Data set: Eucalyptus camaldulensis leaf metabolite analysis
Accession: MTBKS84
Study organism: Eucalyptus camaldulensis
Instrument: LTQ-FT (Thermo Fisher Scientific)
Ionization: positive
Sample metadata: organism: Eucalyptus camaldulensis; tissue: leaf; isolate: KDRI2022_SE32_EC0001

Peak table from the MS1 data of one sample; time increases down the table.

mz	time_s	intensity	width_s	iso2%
810.418	174	1.3e4	13	-
208.039	306	3.6e4	8	-
810.418	306	3.1e4	17	-
638.856	306	1.8e4	5	-
610.261	306	1.4e4	21	-
423.943	306	1.3e4	7	-
537.936	308	2.8e4	7	-
280.988	308	2.3e4	7	-
607.267	308	1.8e4	9	-
283.026	309	3.1e4	8	-
228.108	309	2.9e4	5	-
266.011	309	2.5e4	8	-
295.969	309	2.1e4	12	-
242.000	309	1.8e4	8	-
304.960	311	4.1e4	9	-
376.038	311	3.3e4	12	-
235.181	311	2.8e4	9	-
269.799	311	1.3e4	18	-
316.978	314	1.6e4	6	-
244.024	317	4.4e4	6	-
309.998	317	2.4e4	9	-
377.042	317	1.2e4	15	-
235.181	319	5.6e4	20	-
249.206	319	2.6e4	9	-
461.928	319	1.5e4	5	-
378.025	319	1.4e4	17	-
244.019	319	1.3e4	6	-
317.991	319	1.2e4	6	-
260.001	319	1.1e4	6	-
1101.699	321	3.2e4	8	-
504.012	321	1.9e4	6	-
322.947	321	1.1e4	6	-
391.959	321	1.1e4	6	-
244.024	322	2.7e4	6	-
365.030	322	1.2e4	6	-
378.036	324	6.5e4	17	-
308.001	324	3.4e4	29	-
380.033	324	2.5e4	25	-
309.998	324	1.9e4	12	-
376.029	324	1.5e4	12	-
271.188	324	1.4e4	9	-
235.177	325	1.9e4	22	-
278.135	325	1.8e4	6	-
320.146	327	6.2e4	6	-
287.162	327	2.4e4	6	-
271.188	327	1.8e4	13	-
320.138	327	1.7e4	9	-
1123.682	328	1.1e4	9	-
320.145	329	6.6e4	9	-
448.753	331	1.8e4	8	-
364.792	331	1.7e4	13	-
358.101	331	1.7e4	6	-
416.805	331	1.4e4	7	-
258.898	331	1.3e4	11	-
1139.655	333	4.6e4	17	29
426.822	333	3.5e4	5	-
647.237	333	1.6e4	11	-
287.156	333	1.2e4	13	-
342.861	335	4.5e4	7	-
646.759	335	2.6e4	10	-
326.887	335	1.7e4	7	-
442.796	336	5.8e4	8	-
526.758	336	5.4e4	11	-
594.746	336	5.3e4	10	-
662.733	336	5.1e4	10	-
578.772	336	4.9e4	10	-
610.719	336	4.3e4	11	-
678.707	336	4.3e4	8	-
746.695	336	3.4e4	8	-
258.900	336	3.2e4	9	-
494.810	336	3.1e4	10	-
680.705	336	2.9e4	8	-
898.645	336	2.6e4	5	-
914.619	336	2.5e4	5	-
410.849	336	2.5e4	10	-
512.782	336	2.1e4	8	-
562.798	336	1.8e4	10	-
730.721	336	1.6e4	6	-
764.667	336	1.6e4	6	-
998.581	336	1.5e4	6	-
342.852	336	1.3e4	10	-
344.859	336	1.2e4	14	-
746.655	336	1.1e4	6	-
358.835	338	7.0e4	13	-
458.770	338	3.1e4	9	-
694.682	338	3.1e4	8	-
528.756	338	3.0e4	9	-
612.718	338	2.8e4	11	-
444.794	338	2.8e4	14	-
274.868	338	2.6e4	13	-
830.656	338	2.4e4	10	-
762.669	338	2.3e4	6	-
778.643	338	2.1e4	9	-
596.744	338	1.7e4	9	-
276.871	338	1.7e4	10	-
358.826	338	1.5e4	11	-
442.783	338	1.3e4	9	-
206.885	338	1.3e4	16	-
374.799	338	1.1e4	10	-
426.810	338	1.1e4	9	-
542.732	339	2.3e4	9	-
626.694	339	1.6e4	8	-
374.809	341	4.4e4	11	-
448.763	341	3.8e4	6	-
326.845	341	2.6e4	6	-
616.685	341	2.3e4	6	-
684.673	341	2.2e4	6	-
532.724	341	1.9e4	6	-
206.886	342	5.5e4	13	-
292.845	342	3.0e4	11	-
290.841	342	2.2e4	11	-
206.883	342	2.0e4	13	-
460.769	342	1.6e4	9	-
290.850	342	1.6e4	8	-
376.807	342	1.6e4	6	-
461.120	347	3.2e4	7	-
360.940	349	3.7e4	7	-
455.013	351	3.1e4	5	-
381.069	351	1.8e4	15	-
376.038	352	3.8e4	21	-
343.124	352	2.1e4	9	-
476.161	354	1.6e4	8	-
441.101	356	1.3e4	11	-
249.206	358	1.4e4	11	-
786.289	360	6.0e4	7	-
765.208	360	3.3e4	9	-
786.248	360	1.1e4	7	-
705.152	362	5.4e4	13	-
841.344	362	1.8e4	11	-
779.120	362	1.4e4	9	-
690.234	362	1.1e4	7	-
487.166	363	5.6e4	13	-
490.177	363	4.7e4	14	-
1371.411	363	3.6e4	7	-
689.180	363	3.3e4	12	-
564.193	363	2.9e4	9	-
1355.437	363	2.8e4	7	-
295.114	363	2.1e4	7	-
1480.512	363	2.1e4	7	-
455.102	363	1.3e4	9	-
814.307	365	6.6e4	9	-
455.116	365	6.5e4	9	-
439.143	365	3.7e4	12	-
417.161	365	2.0e4	12	-
684.257	367	5.9e4	16	-
460.152	369	4.3e4	8	-
351.060	369	2.0e4	8	-
249.206	369	2.0e4	33	-
434.187	369	1.8e4	10	-
603.154	372	2.4e4	13	-
1193.384	372	1.8e4	13	-
652.201	373	6.6e4	9	-
330.139	373	2.7e4	13	-
1049.310	373	1.5e4	8	-
685.209	376	6.1e4	8	-
847.295	376	5.1e4	10	-
681.200	376	4.5e4	8	-
1026.302	376	3.1e4	8	-
1009.348	376	2.8e4	10	-
527.149	376	2.6e4	15	-
1031.257	376	2.4e4	10	-
1031.302	376	1.8e4	8	-
461.151	376	1.6e4	11	-
667.200	376	1.5e4	9	-
864.322	378	7.5e4	8	-
869.277	378	6.2e4	10	-
360.140	378	4.5e4	9	-
864.270	378	2.0e4	6	-
685.259	378	1.9e4	29	-
343.115	378	1.5e4	16	-
829.285	378	1.2e4	15	-
235.181	380	5.5e4	9	-
490.177	380	4.7e4	8	-
380.033	380	3.6e4	19	-
1207.444	380	1.6e4	16	-
300.108	380	1.1e4	7	-
366.109	382	4.4e4	9	-
325.109	382	2.0e4	14	-
325.106	384	5.7e4	12	-
649.220	384	5.1e4	15	-
342.140	384	4.7e4	8	-
504.193	384	4.2e4	8	-
325.117	384	3.5e4	10	-
509.148	384	2.1e4	9	-
671.202	384	1.7e4	6	-
666.247	384	1.5e4	8	-
365.096	385	6.4e4	14	-
316.114	385	3.9e4	12	-
381.069	385	3.5e4	16	-
523.188	385	2.6e4	14	-
381.085	385	2.2e4	20	-
1027.360	385	2.0e4	14	-
361.145	385	1.7e4	18	-
378.025	385	1.3e4	21	-
347.095	385	1.2e4	8	-
308.001	387	3.9e4	25	-
280.085	387	2.9e4	6	-
365.102	387	2.8e4	21	-
599.280	387	1.1e4	8	-
702.234	390	4.6e4	18	9
